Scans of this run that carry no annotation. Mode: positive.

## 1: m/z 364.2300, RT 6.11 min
mz: [123.117, 139.072, 140.143, 151.072, 164.106, 178.122, 224.186, 263.177, 280.164, 291.241, 292.201, 304.201, 317.207, 346.248]
h: [14, 10, 342, 13, 16, 13, 14, 12, 39, 14, 72, 14, 21, 999]

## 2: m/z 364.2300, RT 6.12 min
mz: [88.091, 99.137, 101.139, 123.061, 125.078, 140.117, 157.104, 224.192, 248.201, 264.243, 276.149, 280.246, 287.154, 292.228, 295.229, 304.267, 305.274, 306.244, 317.214, 318.246, 322.249, 328.362, 329.189, 332.224, 336.224, 346.262, 347.220]
h: [133, 21, 12, 12, 12, 57, 13, 16, 15, 11, 11, 38, 11, 100, 11, 20, 16, 36, 13, 19, 11, 14, 31, 33, 11, 999, 108]

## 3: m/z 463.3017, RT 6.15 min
mz: [99.061, 123.028, 157.059, 181.154, 197.132, 215.156, 255.199, 285.221, 305.153, 327.176, 331.275, 333.241, 335.251, 353.158, 361.267, 369.169, 371.288, 372.309, 375.262, 376.354, 386.436, 387.252, 389.318, 399.371, 400.258, 403.272, 404.361, 405.280, 419.311, 427.324, 428.288, 430.338, 431.282, 444.419, 445.313, 446.203]
h: [72, 102, 344, 91, 54, 72, 81, 52, 122, 51, 51, 50, 61, 167, 56, 999, 56, 61, 63, 104, 149, 569, 69, 48, 62, 178, 61, 694, 54, 106, 102, 45, 203, 163, 864, 644]

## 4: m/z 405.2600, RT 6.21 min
mz: [123.072, 138.087, 169.069, 179.114, 243.116, 273.143, 275.198, 277.158, 291.172, 293.228, 307.181, 309.291, 311.212, 317.220, 329.256, 331.268, 341.333, 342.286, 344.304, 345.247, 346.237, 347.274, 348.316, 349.190, 358.235, 359.168, 360.162, 361.075, 363.227, 369.312, 370.298, 373.188, 374.207, 386.252, 387.272, 388.145]
h: [58, 29, 27, 37, 27, 27, 38, 33, 28, 29, 52, 27, 29, 44, 97, 40, 30, 36, 32, 115, 32, 184, 31, 44, 83, 82, 288, 48, 50, 142, 62, 215, 29, 130, 739, 999]

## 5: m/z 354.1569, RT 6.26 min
mz: [103.108, 121.129, 123.084, 140.073, 164.107, 178.203, 179.061, 182.039, 204.166, 222.122, 223.189, 236.179, 252.136, 256.255, 258.243, 270.167, 271.186, 278.214, 279.245, 280.140, 292.237, 293.253, 294.216, 295.185, 296.203, 307.298, 308.279, 309.316, 318.316, 319.322, 320.224, 321.298, 322.296, 335.305, 336.252, 337.204]
h: [29, 64, 27, 26, 79, 29, 24, 29, 39, 146, 29, 39, 25, 52, 24, 36, 65, 50, 35, 97, 26, 49, 54, 55, 181, 32, 41, 40, 82, 44, 31, 33, 139, 96, 999, 245]

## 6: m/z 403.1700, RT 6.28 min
mz: [121.033, 137.070, 169.157, 185.121, 196.866, 213.037, 239.090, 255.137, 265.130, 266.076, 267.087, 269.163, 271.227, 283.093, 287.131, 310.836, 315.135, 318.106, 327.175, 328.305, 329.164, 331.227, 340.261, 343.219, 344.393, 345.299, 346.229, 355.322, 357.276, 358.287, 367.305, 368.194, 371.152, 384.170, 385.172, 386.172]
h: [23, 22, 22, 28, 31, 21, 23, 65, 128, 140, 163, 32, 48, 120, 31, 26, 52, 28, 38, 24, 73, 24, 21, 64, 30, 61, 24, 21, 42, 42, 43, 54, 125, 162, 999, 242]

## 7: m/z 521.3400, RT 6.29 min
mz: [95.085, 97.065, 99.044, 102.127, 103.039, 109.101, 111.080, 115.075, 123.080, 130.159, 133.086, 137.096, 140.143, 151.072, 157.086, 163.072, 181.083, 181.121, 195.098, 197.114, 215.127, 227.124, 233.150, 239.125, 255.120, 263.161, 265.176, 277.178, 292.201, 295.186, 307.188, 309.202, 339.213, 376.261, 423.184, 461.244]
h: [28, 82, 86, 39, 32, 29, 32, 28, 209, 286, 35, 40, 47, 607, 42, 63, 29, 139, 184, 69, 72, 195, 141, 73, 42, 999, 82, 37, 55, 166, 28, 88, 461, 32, 43, 28]

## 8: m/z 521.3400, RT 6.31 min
mz: [123.057, 137.038, 157.101, 179.001, 181.067, 197.197, 213.046, 215.045, 263.182, 267.217, 295.160, 339.199, 377.281, 387.318, 392.382, 409.398, 411.282, 419.308, 427.283, 443.511, 445.226, 446.212, 447.345, 457.277, 461.217, 463.225, 465.212, 477.361, 480.953, 485.324, 486.345, 489.282, 491.452, 503.364, 504.338, 512.406]
h: [158, 44, 97, 32, 269, 39, 31, 694, 70, 30, 128, 402, 31, 34, 69, 156, 50, 35, 206, 37, 999, 37, 42, 73, 235, 796, 43, 32, 37, 64, 40, 619, 147, 340, 165, 47]

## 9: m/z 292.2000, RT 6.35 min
mz: [131.081, 149.108, 163.106, 164.066, 170.089, 189.170, 191.178, 203.128, 204.172, 208.177, 209.065, 209.966, 215.191, 217.225, 218.125, 219.154, 221.149, 222.105, 229.117, 231.260, 232.162, 234.145, 235.187, 236.199, 246.119, 248.110, 249.296, 250.185, 255.175, 256.158, 257.142, 260.131, 264.223, 273.206, 274.169, 275.147]
h: [25, 30, 38, 78, 43, 25, 28, 24, 53, 28, 529, 37, 25, 37, 93, 31, 37, 26, 25, 45, 64, 84, 30, 37, 71, 40, 31, 47, 25, 54, 38, 81, 45, 163, 999, 256]

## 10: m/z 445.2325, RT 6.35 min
mz: [105.070, 123.041, 137.057, 139.072, 149.045, 181.083, 183.062, 195.099, 195.137, 196.141, 197.077, 197.115, 221.151, 233.151, 237.146, 239.125, 239.162, 245.151, 253.140, 253.178, 255.120, 255.156, 269.135, 269.171, 295.190, 296.193, 297.167, 313.161, 329.157, 329.192, 341.017, 359.026, 377.261, 383.214, 385.222, 386.252]
h: [65, 159, 79, 145, 65, 149, 72, 124, 999, 331, 92, 111, 113, 99, 57, 192, 102, 87, 99, 59, 240, 145, 101, 54, 934, 555, 99, 67, 174, 152, 73, 133, 112, 90, 68, 80]

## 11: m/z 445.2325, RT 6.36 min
mz: [139.066, 181.107, 195.134, 196.227, 197.069, 239.203, 253.157, 255.146, 269.238, 295.198, 296.179, 297.136, 311.289, 313.189, 327.278, 329.187, 339.306, 341.177, 353.341, 357.229, 369.262, 370.235, 371.298, 376.380, 377.275, 382.268, 384.292, 385.248, 386.355, 387.351, 413.271, 415.276, 426.297, 427.314, 428.358, 429.147]
h: [25, 21, 135, 26, 37, 89, 38, 112, 28, 999, 267, 42, 32, 59, 24, 116, 21, 34, 26, 58, 30, 23, 66, 66, 39, 22, 22, 82, 82, 74, 144, 68, 52, 189, 90, 372]

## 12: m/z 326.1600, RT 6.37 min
mz: [123.095, 127.131, 137.125, 140.069, 142.122, 155.147, 179.111, 194.204, 198.144, 207.160, 210.154, 219.224, 221.164, 224.172, 226.220, 238.187, 243.114, 244.196, 248.274, 249.234, 252.169, 253.212, 266.260, 267.148, 268.244, 280.245, 281.243, 284.184, 290.288, 291.272, 293.358, 294.176, 298.335, 308.216, 309.189, 311.366]
h: [31, 35, 40, 54, 28, 31, 29, 28, 37, 70, 45, 30, 46, 28, 45, 69, 674, 31, 28, 37, 120, 44, 112, 44, 94, 79, 144, 47, 106, 57, 35, 174, 118, 999, 492, 90]

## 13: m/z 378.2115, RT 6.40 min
mz: [97.016, 99.040, 102.120, 109.121, 111.089, 113.025, 115.025, 123.069, 127.086, 141.054, 157.076, 209.240, 210.230, 211.047, 239.204, 248.150, 265.213, 266.203, 277.210, 292.193, 294.231, 301.102, 304.217, 305.252, 307.172, 318.222, 319.242, 320.266, 331.247, 332.342, 342.329, 343.243, 346.271, 359.444, 360.268, 361.218]
h: [93, 133, 439, 32, 63, 93, 63, 62, 34, 42, 40, 28, 42, 29, 126, 56, 52, 90, 31, 426, 124, 90, 290, 27, 39, 67, 41, 70, 72, 52, 55, 90, 62, 68, 999, 579]

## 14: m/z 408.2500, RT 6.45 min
mz: [143.118, 159.068, 207.112, 209.128, 224.139, 245.128, 260.151, 276.168, 277.158, 286.155, 288.170, 290.184, 291.194, 292.201, 305.168, 306.181, 308.196, 318.181, 324.193, 332.233, 336.192, 360.227, 361.235, 372.227, 374.243, 390.236, 391.247, 408.248]
h: [25, 14, 13, 7, 15, 8, 511, 9, 18, 12, 23, 7, 123, 609, 8, 10, 227, 24, 7, 211, 36, 120, 662, 46, 23, 36, 9, 999]

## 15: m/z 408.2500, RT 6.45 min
mz: [260.149, 292.220, 305.179, 306.186, 308.204, 332.236, 332.876, 360.248, 361.223, 362.251, 372.269, 373.251, 374.353, 389.318, 390.271, 391.292]
h: [10, 999, 17, 15, 132, 233, 16, 124, 60, 16, 11, 13, 13, 17, 78, 32]

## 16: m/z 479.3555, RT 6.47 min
mz: [123.069, 157.198, 191.103, 265.171, 273.226, 289.089, 292.255, 293.207, 307.185, 309.260, 323.335, 349.287, 363.284, 365.327, 375.261, 385.316, 388.341, 391.307, 392.274, 403.264, 415.303, 419.263, 420.453, 421.291, 433.319, 434.360, 435.448, 443.244, 444.363, 445.360, 447.223, 461.343, 462.302, 463.414, 470.924, 479.362]
h: [22, 22, 14, 14, 31, 14, 40, 19, 18, 14, 16, 17, 16, 28, 15, 23, 30, 37, 249, 62, 18, 55, 35, 188, 23, 46, 16, 41, 95, 16, 95, 270, 999, 22, 36, 64]

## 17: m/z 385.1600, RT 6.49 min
mz: [91.073, 95.055, 105.059, 110.990, 113.015, 119.042, 129.003, 137.081, 191.107, 193.139, 195.125, 197.147, 213.179, 231.115, 237.154, 239.195, 247.161, 249.105, 249.749, 253.185, 255.164, 265.129, 267.236, 269.221, 297.286, 311.265, 313.194, 315.158, 325.210, 326.246, 327.235, 339.334, 349.314, 353.301, 367.216, 368.203]
h: [16, 43, 13, 14, 34, 111, 19, 19, 17, 11, 12, 11, 13, 71, 22, 17, 13, 999, 83, 24, 40, 227, 12, 13, 39, 36, 12, 19, 44, 29, 11, 23, 20, 50, 574, 78]

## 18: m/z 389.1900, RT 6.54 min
mz: [105.023, 106.019, 107.104, 119.054, 119.965, 126.966, 128.001, 128.976, 138.069, 144.991, 183.119, 216.145, 233.175, 234.116, 235.078, 245.129, 247.066, 263.066, 264.112, 265.082, 266.062, 267.045, 271.097, 281.055, 282.074, 283.083, 288.188, 299.194, 304.247, 329.145, 333.174, 353.320, 357.203, 370.362, 371.228, 372.146]
h: [999, 595, 118, 80, 38, 204, 63, 57, 43, 48, 31, 82, 35, 48, 39, 32, 50, 65, 130, 181, 62, 80, 93, 114, 261, 421, 58, 54, 37, 89, 741, 37, 51, 112, 316, 78]

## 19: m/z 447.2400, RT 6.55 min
mz: [100.919, 105.070, 106.073, 115.984, 116.864, 123.115, 139.073, 181.023, 187.229, 209.076, 216.123, 217.126, 232.118, 233.121, 241.139, 255.120, 289.104, 311.087, 327.175, 387.211, 399.191, 400.195, 402.237, 444.438, 447.234]
h: [25, 86, 38, 30, 25, 38, 39, 990, 31, 28, 137, 58, 56, 39, 46, 88, 999, 37, 35, 56, 35, 337, 328, 29, 464]

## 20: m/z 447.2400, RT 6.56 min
mz: [141.087, 171.123, 181.059, 216.157, 217.085, 232.152, 255.135, 271.156, 289.091, 295.146, 296.219, 297.242, 309.123, 311.122, 313.260, 315.190, 327.201, 353.309, 357.363, 360.221, 373.230, 376.313, 387.228, 388.213, 389.224, 399.187, 400.318, 401.257, 402.283, 411.342, 414.252, 415.223, 428.296, 429.248, 430.199, 431.128]
h: [66, 202, 172, 153, 76, 133, 107, 64, 999, 66, 88, 109, 68, 98, 70, 74, 117, 76, 64, 102, 71, 101, 656, 712, 277, 220, 232, 94, 513, 90, 65, 315, 243, 718, 257, 782]

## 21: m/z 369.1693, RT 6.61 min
mz: [103.079, 105.029, 111.078, 113.046, 118.988, 121.143, 123.078, 137.115, 173.104, 177.060, 181.133, 183.119, 185.110, 193.055, 197.084, 203.065, 223.095, 225.112, 233.071, 237.107, 249.125, 251.094, 253.130, 263.059, 281.161, 293.118, 295.187, 309.189, 311.227, 323.247, 327.209, 333.203, 337.268, 350.274, 351.233, 352.166]
h: [18, 999, 24, 21, 52, 18, 26, 18, 19, 28, 23, 38, 47, 27, 78, 23, 26, 27, 92, 58, 181, 20, 22, 76, 29, 51, 54, 240, 62, 27, 22, 27, 78, 51, 235, 44]

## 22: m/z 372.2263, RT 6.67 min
mz: [123.071, 169.092, 185.130, 205.189, 239.186, 240.215, 253.188, 260.248, 269.195, 270.221, 271.163, 288.142, 289.165, 295.146, 296.244, 297.195, 298.256, 309.199, 312.248, 313.147, 316.309, 326.235, 327.198, 330.197, 336.267, 337.195, 340.326, 342.255, 344.198, 353.255, 354.256, 355.180, 356.160, 363.404]
h: [14, 12, 10, 13, 11, 15, 13, 12, 14, 39, 15, 999, 118, 24, 12, 10, 26, 31, 39, 12, 14, 43, 143, 13, 12, 52, 19, 14, 13, 18, 372, 975, 32, 11]

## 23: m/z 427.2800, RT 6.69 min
mz: [123.064, 140.130, 183.051, 185.095, 195.084, 223.171, 235.169, 237.171, 239.192, 251.201, 255.142, 258.153, 258.765, 269.177, 279.191, 287.250, 292.211, 295.175, 297.262, 309.265, 311.268, 315.335, 327.231, 339.258, 353.313, 367.276, 369.291, 379.341, 380.310, 381.241, 382.271, 391.319, 395.259, 397.248, 409.314, 410.289]
h: [44, 126, 26, 29, 37, 23, 29, 23, 20, 20, 48, 384, 25, 79, 38, 26, 49, 92, 25, 21, 26, 39, 23, 25, 78, 136, 24, 21, 999, 47, 20, 19, 66, 19, 167, 159]

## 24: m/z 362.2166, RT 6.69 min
mz: [97.064, 99.044, 194.990, 195.112, 208.144, 209.128, 218.129, 261.160, 274.192, 275.176, 277.070, 277.173, 278.063, 278.185, 279.047, 279.170, 287.158, 288.048, 288.170, 292.201, 293.185, 302.185, 320.196, 344.233]
h: [25, 41, 27, 29, 22, 149, 20, 20, 17, 21, 24, 25, 329, 132, 160, 176, 29, 57, 280, 999, 69, 30, 96, 481]

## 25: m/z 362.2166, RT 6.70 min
mz: [97.028, 99.002, 101.033, 111.104, 113.015, 115.037, 121.068, 123.028, 137.001, 138.984, 141.074, 156.984, 169.167, 232.189, 260.247, 261.117, 278.165, 279.060, 288.127, 292.235, 293.242, 295.203, 299.169, 302.120, 304.218, 311.301, 315.257, 316.341, 317.233, 320.184, 326.246, 327.207, 330.137, 343.166, 344.206, 345.161]
h: [124, 201, 77, 93, 163, 39, 53, 77, 40, 45, 63, 188, 112, 43, 32, 47, 56, 200, 59, 135, 33, 47, 39, 58, 43, 35, 29, 34, 31, 67, 43, 88, 100, 127, 905, 999]

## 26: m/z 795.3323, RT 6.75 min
mz: [239.201, 335.124, 381.298, 394.365, 409.317, 410.079, 465.300, 481.438, 505.534, 507.353, 511.387, 521.437, 524.802, 531.424, 559.128, 561.446, 575.301, 595.447, 609.573, 643.438, 645.327, 665.732, 677.660, 695.586, 697.410, 699.554, 711.093, 721.452, 738.223, 750.544, 759.486, 762.404, 763.520, 765.664, 777.748, 778.538]
h: [258, 184, 118, 119, 999, 155, 201, 242, 199, 181, 153, 267, 125, 123, 118, 136, 125, 114, 131, 145, 163, 125, 154, 159, 331, 133, 134, 143, 130, 118, 154, 276, 590, 190, 894, 363]

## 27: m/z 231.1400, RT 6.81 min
mz: [107.049, 109.065, 109.101, 119.049, 133.065, 135.080, 147.080, 149.059, 149.096, 159.080, 160.088, 161.060, 161.096, 173.096, 173.132, 175.015, 175.075, 175.111, 185.096, 187.111, 189.091, 189.127, 201.127, 202.098, 203.070, 203.106, 203.143, 213.127, 231.137]
h: [26, 101, 21, 6, 19, 153, 26, 82, 23, 36, 5, 11, 48, 33, 6, 5, 58, 73, 11, 32, 46, 65, 6, 14, 15, 58, 125, 22, 999]

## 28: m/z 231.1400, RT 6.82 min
mz: [93.123, 109.064, 119.050, 121.013, 123.103, 133.174, 135.012, 135.840, 137.151, 138.087, 145.031, 147.032, 149.024, 151.107, 157.204, 159.124, 161.111, 163.037, 171.116, 173.084, 175.047, 185.118, 187.102, 189.086, 189.936, 198.175, 199.126, 201.192, 202.037, 203.118, 212.250, 213.091, 213.983]
h: [16, 355, 26, 29, 25, 19, 472, 14, 14, 13, 16, 39, 347, 15, 20, 73, 91, 10, 53, 243, 648, 42, 371, 624, 13, 11, 29, 84, 33, 999, 34, 412, 56]

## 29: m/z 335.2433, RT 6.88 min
mz: [123.071, 136.977, 149.095, 165.214, 177.170, 179.171, 181.170, 187.215, 195.136, 197.164, 205.146, 219.158, 223.215, 233.116, 235.143, 247.308, 250.126, 251.095, 252.098, 257.212, 259.267, 261.138, 265.221, 271.209, 275.264, 277.166, 279.235, 289.269, 291.227, 293.164, 299.213, 303.132, 305.202, 307.237, 317.188, 318.092]
h: [68, 31, 34, 32, 30, 49, 36, 28, 29, 42, 28, 38, 44, 328, 29, 37, 116, 528, 46, 43, 51, 41, 79, 33, 122, 218, 30, 122, 25, 101, 148, 117, 40, 116, 999, 105]

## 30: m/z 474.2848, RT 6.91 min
mz: [105.075, 140.119, 225.229, 255.220, 267.171, 281.134, 283.244, 284.176, 325.271, 335.350, 341.301, 342.314, 355.222, 361.303, 362.282, 369.332, 372.308, 386.392, 387.217, 397.248, 399.331, 400.262, 411.270, 413.370, 414.332, 416.280, 423.202, 428.414, 429.316, 438.400, 439.270, 442.179, 455.366, 456.322, 457.318, 465.813]
h: [29, 46, 23, 39, 54, 23, 49, 31, 47, 61, 141, 61, 42, 36, 218, 55, 32, 44, 999, 40, 118, 93, 29, 228, 204, 45, 23, 25, 25, 31, 136, 65, 66, 281, 314, 35]

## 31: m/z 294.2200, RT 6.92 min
mz: [121.160, 123.120, 136.110, 147.185, 152.069, 164.151, 166.189, 176.203, 179.136, 180.191, 182.051, 186.134, 192.147, 193.116, 194.103, 206.124, 210.141, 217.209, 218.132, 220.247, 221.140, 223.157, 224.212, 234.183, 238.190, 240.155, 248.138, 252.314, 258.214, 259.246, 260.283, 262.188, 266.228, 276.163, 277.204, 279.304]
h: [20, 22, 20, 24, 19, 67, 49, 37, 25, 28, 116, 19, 63, 49, 23, 153, 27, 26, 19, 48, 50, 22, 25, 141, 192, 51, 52, 62, 172, 23, 23, 146, 68, 999, 432, 41]

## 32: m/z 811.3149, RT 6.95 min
mz: [207.927, 296.992, 409.175, 425.205, 449.315, 474.429, 495.381, 511.455, 519.359, 549.214, 553.412, 565.954, 567.354, 604.795, 607.626, 625.977, 626.742, 653.555, 681.391, 687.533, 695.497, 703.580, 712.768, 713.708, 719.378, 724.590, 725.887, 747.486, 751.532, 773.396, 776.620, 779.558, 782.229, 792.598, 793.660, 794.791]
h: [121, 113, 921, 670, 104, 123, 119, 104, 122, 119, 176, 176, 111, 216, 102, 190, 585, 113, 160, 103, 93, 97, 92, 294, 109, 193, 174, 203, 360, 95, 211, 466, 106, 102, 999, 183]

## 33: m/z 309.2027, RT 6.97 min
mz: [109.144, 123.026, 137.099, 139.106, 163.092, 165.104, 171.144, 181.189, 183.129, 193.179, 195.179, 207.128, 209.165, 211.132, 217.152, 219.243, 221.171, 223.071, 225.163, 227.153, 231.219, 233.155, 235.207, 237.290, 239.169, 245.252, 249.190, 251.125, 253.232, 255.159, 263.246, 267.138, 273.279, 277.116, 277.944, 291.118]
h: [58, 83, 30, 33, 35, 35, 31, 63, 49, 36, 45, 49, 32, 26, 41, 27, 35, 32, 27, 26, 34, 57, 77, 35, 103, 59, 91, 191, 59, 76, 86, 68, 164, 821, 43, 999]

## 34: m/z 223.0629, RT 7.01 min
mz: [109.134, 111.116, 113.088, 121.144, 123.077, 127.153, 135.167, 137.125, 139.076, 147.124, 149.090, 151.107, 153.096, 161.086, 163.151, 165.126, 167.106, 177.115, 178.199, 179.100, 181.129, 187.150, 191.176, 193.227, 194.162, 195.170, 204.100, 205.196, 207.065, 208.193, 209.007]
h: [24, 14, 13, 20, 47, 21, 22, 21, 14, 46, 59, 17, 33, 12, 51, 101, 44, 203, 13, 21, 27, 55, 54, 11, 15, 37, 44, 472, 999, 16, 82]

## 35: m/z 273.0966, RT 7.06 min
mz: [109.064, 123.080, 135.080, 149.059, 151.039, 151.075, 157.049, 172.133, 173.095, 187.111, 189.090, 189.127, 199.111, 201.091, 201.127, 203.105, 203.143, 213.090, 213.127, 215.106, 215.143, 217.085, 217.122, 217.155, 227.106, 227.143, 229.121, 229.158, 231.101, 231.137, 231.172, 245.116, 245.153, 255.100, 255.137, 255.174]
h: [120, 101, 132, 442, 99, 157, 75, 140, 203, 123, 124, 63, 128, 141, 202, 141, 63, 82, 257, 600, 86, 84, 190, 95, 335, 313, 183, 112, 115, 584, 62, 398, 233, 292, 999, 183]

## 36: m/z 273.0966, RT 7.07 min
mz: [90.099, 115.100, 135.090, 140.152, 147.128, 151.045, 153.134, 163.167, 171.173, 173.124, 177.189, 181.132, 183.202, 185.090, 187.088, 189.200, 199.148, 201.087, 203.017, 205.114, 209.189, 213.061, 215.124, 216.268, 217.109, 227.084, 228.004, 229.174, 230.109, 231.141, 237.148, 241.127, 245.133, 254.204, 255.169, 256.161]
h: [21, 42, 21, 11, 11, 73, 17, 25, 34, 17, 27, 13, 12, 31, 22, 23, 26, 68, 119, 19, 13, 999, 162, 20, 131, 109, 19, 117, 14, 194, 29, 44, 173, 11, 721, 123]

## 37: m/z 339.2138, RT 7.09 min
mz: [209.145, 221.261, 239.121, 251.191, 263.227, 279.202, 281.258, 293.238, 303.250, 307.188, 309.264, 321.242, 322.148]
h: [10, 10, 14, 19, 999, 23, 16, 34, 30, 50, 118, 136, 14]

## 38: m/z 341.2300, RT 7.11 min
mz: [97.028, 121.103, 123.033, 137.097, 139.083, 141.131, 149.068, 169.172, 179.128, 197.163, 203.072, 235.162, 239.101, 240.076, 241.077, 253.181, 257.164, 263.270, 265.185, 267.110, 271.115, 277.186, 279.108, 281.145, 283.241, 285.091, 295.188, 297.209, 299.107, 305.197, 309.185, 309.799, 311.255, 313.319, 323.200, 324.159]
h: [13, 20, 29, 30, 21, 21, 16, 34, 17, 12, 24, 34, 83, 84, 17, 76, 29, 16, 36, 23, 18, 159, 12, 49, 15, 16, 75, 12, 13, 150, 999, 41, 13, 20, 379, 37]

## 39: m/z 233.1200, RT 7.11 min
mz: [95.049, 107.049, 110.060, 111.044, 121.028, 131.085, 135.080, 137.060, 145.064, 145.101, 147.080, 149.059, 149.096, 151.073, 159.080, 159.116, 161.096, 163.075, 163.111, 173.096, 173.132, 175.075, 175.111, 177.091, 187.075, 187.111, 187.149, 189.127, 191.070, 191.106, 191.143, 205.086, 205.122, 215.106, 215.143, 233.117]
h: [19, 7, 8, 36, 12, 9, 34, 13, 13, 8, 16, 258, 16, 12, 121, 12, 34, 14, 15, 54, 12, 12, 41, 54, 83, 251, 9, 26, 8, 36, 15, 33, 200, 573, 55, 999]

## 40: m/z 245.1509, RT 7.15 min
mz: [109.053, 119.060, 121.150, 123.077, 131.030, 133.123, 135.106, 137.119, 143.084, 147.115, 149.061, 151.037, 157.090, 159.112, 161.123, 163.086, 165.134, 171.097, 173.061, 175.119, 182.177, 185.089, 187.043, 187.856, 189.196, 199.137, 201.114, 203.085, 203.996, 209.146, 213.123, 215.167, 217.129, 226.213, 227.114, 228.097]
h: [23, 144, 23, 140, 17, 37, 84, 31, 22, 77, 194, 34, 40, 61, 73, 46, 22, 86, 224, 100, 20, 115, 473, 19, 229, 219, 441, 839, 54, 74, 121, 24, 677, 25, 999, 524]

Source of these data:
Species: Homo sapiens
Instrument: LTQ Orbitrap Velos
Preparation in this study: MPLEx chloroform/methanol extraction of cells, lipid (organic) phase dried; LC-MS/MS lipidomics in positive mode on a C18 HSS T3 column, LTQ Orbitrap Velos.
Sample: method: lipidomics LC-MS/MS, HSST3 column, positive mode; treatment: mock infection (control); material: primary lung fibroblasts; time: 36 h
Title: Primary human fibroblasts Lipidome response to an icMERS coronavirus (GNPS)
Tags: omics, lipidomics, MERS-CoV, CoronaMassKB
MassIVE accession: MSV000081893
